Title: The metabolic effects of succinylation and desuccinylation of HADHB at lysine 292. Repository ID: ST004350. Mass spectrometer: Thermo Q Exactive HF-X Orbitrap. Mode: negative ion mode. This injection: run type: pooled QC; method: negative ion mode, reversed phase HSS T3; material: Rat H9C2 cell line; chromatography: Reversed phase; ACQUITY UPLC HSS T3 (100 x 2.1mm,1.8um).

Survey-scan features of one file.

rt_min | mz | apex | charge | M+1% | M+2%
8.01 | 109.040 | 3.3e6 | - | - | -
8.01 | 107.024 | 3.0e6 | - | - | -
8.01 | 237.090 | 2.8e6 | - | - | -
8.01 | 108.019 | 2.6e6 | - | - | -
8.01 | 122.035 | 2.6e6 | - | - | -
8.01 | 210.077 | 2.4e6 | - | - | -
8.01 | 196.062 | 2.2e6 | - | - | -
8.01 | 169.051 | 2.1e6 | - | - | -
8.01 | 144.056 | 2.0e6 | - | - | -
8.01 | 252.100 | 2.0e6 | - | - | -
8.01 | 89.013 | 1.9e6 | - | - | -
8.01 | 183.066 | 1.9e6 | - | - | -
8.01 | 212.094 | 1.8e6 | - | - | -
8.01 | 155.035 | 1.8e6 | - | - | -
8.01 | 106.046 | 1.6e6 | - | - | -
8.01 | 182.046 | 1.6e6 | - | - | -
8.01 | 239.105 | 1.6e6 | - | - | -
8.01 | 173.046 | 1.5e6 | - | - | -
8.01 | 148.062 | 1.4e6 | - | - | -
8.01 | 175.061 | 1.4e6 | - | - | -
8.01 | 227.105 | 1.2e6 | - | - | -
8.01 | 156.056 | 1.2e6 | - | - | -
8.01 | 223.072 | 1.2e6 | - | - | -
8.01 | 142.040 | 1.2e6 | - | - | -
8.01 | 187.073 | 1.1e6 | - | - | -
8.01 | 214.073 | 1.1e6 | - | - | -
8.01 | 147.030 | 1.1e6 | - | - | -
8.01 | 146.035 | 1.1e6 | - | - | -
8.01 | 94.004 | 1.1e6 | - | - | -
8.01 | 201.089 | 1.0e6 | - | - | -
8.01 | 132.019 | 9.7e5 | - | - | -
8.01 | 146.046 | 9.2e5 | - | - | -
8.01 | 264.100 | 8.9e5 | - | - | -
8.01 | 266.116 | 8.9e5 | - | - | -
8.01 | 188.057 | 8.5e5 | - | - | -
8.01 | 95.024 | 8.1e5 | - | - | -
8.01 | 160.050 | 7.8e5 | - | - | -
8.01 | 150.066 | 7.3e5 | - | - | -
8.01 | 189.078 | 7.3e5 | - | - | -
8.01 | 123.055 | 6.6e5 | - | - | -
8.01 | 115.029 | 5.5e5 | - | - | -
8.01 | 162.078 | 5.5e5 | - | - | -
8.01 | 185.046 | 5.4e5 | - | - | -
8.01 | 232.083 | 5.0e5 | - | - | -
8.01 | 191.056 | 4.5e5 | - | - | -
8.01 | 123.019 | 4.4e5 | - | - | -
8.01 | 230.986 | 4.4e5 | - | - | -
8.02 | 327.254 | 3.9e6 | - | - | -
8.02 | 281.219 | 1.9e6 | - | - | -
8.02 | 138.019 | 6.8e5 | - | - | -
8.03 | 351.185 | 3.5e6 | 1 | 22 | -
8.03 | 106.032 | 1.7e6 | - | - | -
8.03 | 399.311 | 8.9e5 | - | - | -
8.03 | 431.033 | 6.2e5 | - | - | -
8.03 | 328.253 | 5.4e5 | - | - | -
8.03 | 137.035 | 5.1e5 | - | - | -
8.05 | 386.272 | 1.2e6 | - | - | -
8.06 | 286.220 | 5.9e6 | 1 | 20 | -
8.06 | 149.009 | 4.1e6 | - | - | -
8.06 | 331.263 | 2.5e6 | - | - | -
8.06 | 183.004 | 8.6e5 | - | - | -
8.06 | 137.023 | 5.3e5 | - | - | -
8.07 | 166.039 | 1.3e6 | - | - | -
8.07 | 225.062 | 7.3e5 | - | - | -
8.08 | 639.558 | 3.0e6 | 1 | 51 | -
8.08 | 224.028 | 2.2e6 | - | - | -
8.08 | 339.289 | 2.1e6 | 1 | 20 | -
8.08 | 793.168 | 1.6e6 | 1 | 79 | 103
8.08 | 383.316 | 7.8e5 | - | - | -
8.08 | 388.252 | 5.5e5 | - | - | -
8.10 | 447.335 | 4.5e5 | - | - | -
8.10 | 505.170 | 4.4e5 | - | - | -
8.12 | 92.024 | 6.4e6 | - | - | -
8.12 | 186.077 | 5.9e6 | - | - | -
8.12 | 118.040 | 5.9e6 | - | - | -
8.12 | 120.056 | 5.5e6 | - | - | -
8.12 | 171.067 | 5.4e6 | - | - | -
8.12 | 147.067 | 5.4e6 | - | - | -
8.12 | 132.055 | 5.3e6 | - | - | -
8.12 | 116.024 | 4.4e6 | - | - | -
8.12 | 213.089 | 4.3e6 | - | - | -
8.12 | 159.067 | 4.2e6 | - | - | -
8.12 | 121.051 | 4.0e6 | - | - | -
8.12 | 91.029 | 3.8e6 | - | - | -
8.12 | 134.035 | 3.5e6 | - | - | -
8.12 | 109.040 | 3.4e6 | - | - | -
8.12 | 205.073 | 3.0e6 | - | - | -
8.12 | 104.024 | 2.7e6 | - | - | -
8.12 | 158.047 | 2.7e6 | - | - | -
8.12 | 163.062 | 2.5e6 | - | - | -
8.12 | 184.062 | 2.4e6 | - | - | -
8.12 | 124.051 | 2.4e6 | - | - | -
8.12 | 93.008 | 2.1e6 | - | - | -
8.12 | 143.035 | 1.9e6 | - | - | -
8.12 | 155.035 | 1.8e6 | - | - | -
8.12 | 188.094 | 1.7e6 | - | - | -
8.12 | 148.051 | 1.6e6 | - | - | -
8.12 | 161.082 | 1.4e6 | - | - | -
8.12 | 105.045 | 1.4e6 | - | - | -
8.12 | 173.082 | 1.4e6 | - | - | -
